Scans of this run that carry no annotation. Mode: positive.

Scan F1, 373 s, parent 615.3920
productMz 82.9444, I 13
productMz 161.1328, I 15
productMz 186.9788, I 14
productMz 195.0640, I 13
productMz 207.1806, I 14
productMz 302.8313, I 15
productMz 317.2059, I 23
productMz 337.1740, I 53
productMz 337.2310, I 100
productMz 338.2261, I 16
productMz 339.1353, I 23
productMz 339.2507, I 66
productMz 340.2539, I 20
productMz 341.2114, I 25
productMz 343.2233, I 26
productMz 343.7724, I 16
productMz 449.3951, I 13
productMz 491.2544, I 14
productMz 559.5065, I 22
productMz 571.1602, I 16
productMz 573.3746, I 14
productMz 613.4462, I 36

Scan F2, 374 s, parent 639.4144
productMz 80.9489, I 10
productMz 121.1019, I 9
productMz 194.1096, I 10
productMz 259.2155, I 9
productMz 279.2538, I 11
productMz 281.1063, I 10
productMz 324.2029, I 9
productMz 337.1577, I 21
productMz 337.2093, I 11
productMz 338.1655, I 10
productMz 355.1561, I 9
productMz 359.1451, I 12
productMz 377.1980, I 9
productMz 408.2008, I 10
productMz 581.3530, I 13
productMz 601.2566, I 11
productMz 601.4062, I 16
productMz 603.4382, I 100
productMz 604.4341, I 40
productMz 637.2756, I 12
productMz 637.4325, I 30
productMz 639.4116, I 28

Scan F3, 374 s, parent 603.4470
productMz 107.9727, I 9
productMz 174.0681, I 14
productMz 185.1335, I 9
productMz 197.1918, I 10
productMz 208.0661, I 9
productMz 210.7864, I 8
productMz 247.0603, I 10
productMz 301.2132, I 15
productMz 302.2182, I 14
productMz 303.2219, I 8
productMz 319.2235, I 18
productMz 321.1638, I 9
productMz 321.2348, I 23
productMz 324.2068, I 8
productMz 325.2062, I 27
productMz 335.1066, I 11
productMz 450.2903, I 10
productMz 579.0850, I 8
productMz 585.4807, I 23
productMz 600.4640, I 40
productMz 601.4315, I 37
productMz 601.4868, I 100

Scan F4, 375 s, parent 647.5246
productMz 147.1179, I 7
productMz 181.0832, I 7
productMz 206.8967, I 7
productMz 264.8416, I 7
productMz 309.1141, I 8
productMz 337.1644, I 10
productMz 342.7821, I 7
productMz 365.2643, I 11
productMz 366.2715, I 7
productMz 367.2835, I 20
productMz 400.8708, I 11
productMz 423.2462, I 8
productMz 480.3235, I 8
productMz 505.3790, I 7
productMz 521.2463, I 10
productMz 559.5197, I 8
productMz 587.3442, I 8
productMz 609.4085, I 7
productMz 611.4623, I 7
productMz 644.4316, I 10
productMz 645.5126, I 18
productMz 647.5189, I 100

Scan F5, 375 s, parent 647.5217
productMz 192.0234, I 6
productMz 286.9847, I 9
productMz 310.8315, I 6
productMz 367.2820, I 9
productMz 368.2792, I 15
productMz 391.2000, I 10
productMz 436.1697, I 8
productMz 447.1809, I 8
productMz 489.4051, I 9
productMz 517.3295, I 7
productMz 525.2955, I 6
productMz 547.3176, I 8
productMz 582.2368, I 10
productMz 583.4067, I 7
productMz 603.4127, I 9
productMz 612.4014, I 7
productMz 643.4495, I 7
productMz 644.9847, I 7
productMz 645.4494, I 17
productMz 645.5070, I 10
productMz 645.5607, I 8
productMz 647.5282, I 100

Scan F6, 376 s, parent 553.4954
productMz 85.0885, I 5
productMz 127.0719, I 6
productMz 163.1460, I 5
productMz 270.3145, I 6
productMz 298.3445, I 5
productMz 299.3468, I 5
productMz 300.2068, I 5
productMz 313.8553, I 6
productMz 331.8151, I 5
productMz 383.3366, I 7
productMz 421.3803, I 5
productMz 489.4777, I 15
productMz 490.4654, I 7
productMz 491.4655, I 6
productMz 504.5237, I 6
productMz 517.4592, I 7
productMz 518.4677, I 7
productMz 535.4597, I 10
productMz 550.6313, I 100
productMz 551.4114, I 9
productMz 551.4711, I 6
productMz 551.6298, I 47

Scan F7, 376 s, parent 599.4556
productMz 83.0880, I 20
productMz 97.1025, I 23
productMz 156.0942, I 19
productMz 171.0973, I 18
productMz 211.1710, I 14
productMz 245.2249, I 28
productMz 263.2381, I 50
productMz 264.2448, I 25
productMz 281.2452, I 81
productMz 282.2601, I 38
productMz 299.2605, I 36
productMz 300.2609, I 14
productMz 301.2144, I 100
productMz 317.2177, I 25
productMz 319.2297, I 84
productMz 320.2272, I 22
productMz 321.2392, I 93
productMz 322.2469, I 28
productMz 546.5050, I 16
productMz 561.4887, I 14
productMz 596.5880, I 15
productMz 597.4510, I 92

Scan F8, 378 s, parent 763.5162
productMz 101.0707, I 100
productMz 184.0764, I 11
productMz 317.2086, I 5
productMz 319.2275, I 6
productMz 321.2513, I 6
productMz 333.1323, I 5
productMz 373.1748, I 7
productMz 413.1697, I 5
productMz 421.8602, I 5
productMz 463.3416, I 7
productMz 591.4571, I 5
productMz 599.4783, I 18
productMz 603.4341, I 6
productMz 625.4068, I 6
productMz 626.4268, I 5
productMz 635.4778, I 5
productMz 643.4144, I 7
productMz 647.4652, I 5
productMz 659.4379, I 5
productMz 727.5200, I 5
productMz 760.5594, I 8
productMz 763.5102, I 16

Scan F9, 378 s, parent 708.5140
productMz 80.9440, I 11
productMz 184.0724, I 11
productMz 251.0445, I 10
productMz 324.3040, I 11
productMz 383.1313, I 15
productMz 495.2661, I 13
productMz 496.2784, I 19
productMz 551.3337, I 26
productMz 552.3237, I 21
productMz 607.3923, I 65
productMz 608.4008, I 38
productMz 645.4418, I 34
productMz 662.8651, I 10
productMz 663.4525, I 100
productMz 664.4552, I 58
productMz 665.4633, I 11
productMz 670.5010, I 14
productMz 673.3405, I 11
productMz 705.4294, I 17
productMz 705.4759, I 13
productMz 706.6024, I 14
productMz 708.5177, I 49

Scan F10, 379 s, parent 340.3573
productMz 100.0861, I 6
productMz 180.1705, I 7
productMz 218.9636, I 10
productMz 293.1206, I 5
productMz 298.1880, I 7
productMz 302.2711, I 7
productMz 303.3031, I 7
productMz 321.3121, I 6
productMz 336.9178, I 7
productMz 338.3392, I 19
productMz 338.6544, I 4
productMz 340.3607, I 100

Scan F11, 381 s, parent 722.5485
productMz 190.9052, I 2
productMz 439.1980, I 2
productMz 551.3231, I 5
productMz 552.3300, I 4
productMz 603.4243, I 2
productMz 607.3879, I 6
productMz 608.3885, I 2
productMz 663.4526, I 12
productMz 664.4578, I 8
productMz 665.4699, I 4
productMz 685.4352, I 100
productMz 686.4386, I 29
productMz 722.5538, I 22

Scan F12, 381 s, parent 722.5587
productMz 495.2653, I 4
productMz 551.3130, I 4
productMz 552.3384, I 2
productMz 603.4393, I 3
productMz 604.4328, I 3
productMz 607.4011, I 3
productMz 608.4031, I 3
productMz 663.4565, I 12
productMz 664.4649, I 6
productMz 685.2426, I 3
productMz 685.4380, I 100
productMz 686.4409, I 25
productMz 687.4719, I 2
productMz 722.5547, I 22

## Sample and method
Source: Homo sapiens
Acquired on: maXis
Preparation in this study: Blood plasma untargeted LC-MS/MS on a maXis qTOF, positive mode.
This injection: clinical group: before antibiotics; material: blood plasma; treatment: probe drugs (omeprazole, dextromethorphan, caffeine, midazolam); method: LC-MS/MS positive mode maXis; time: 300 min after dosing
Study: INN - Drug Metabolism Blood
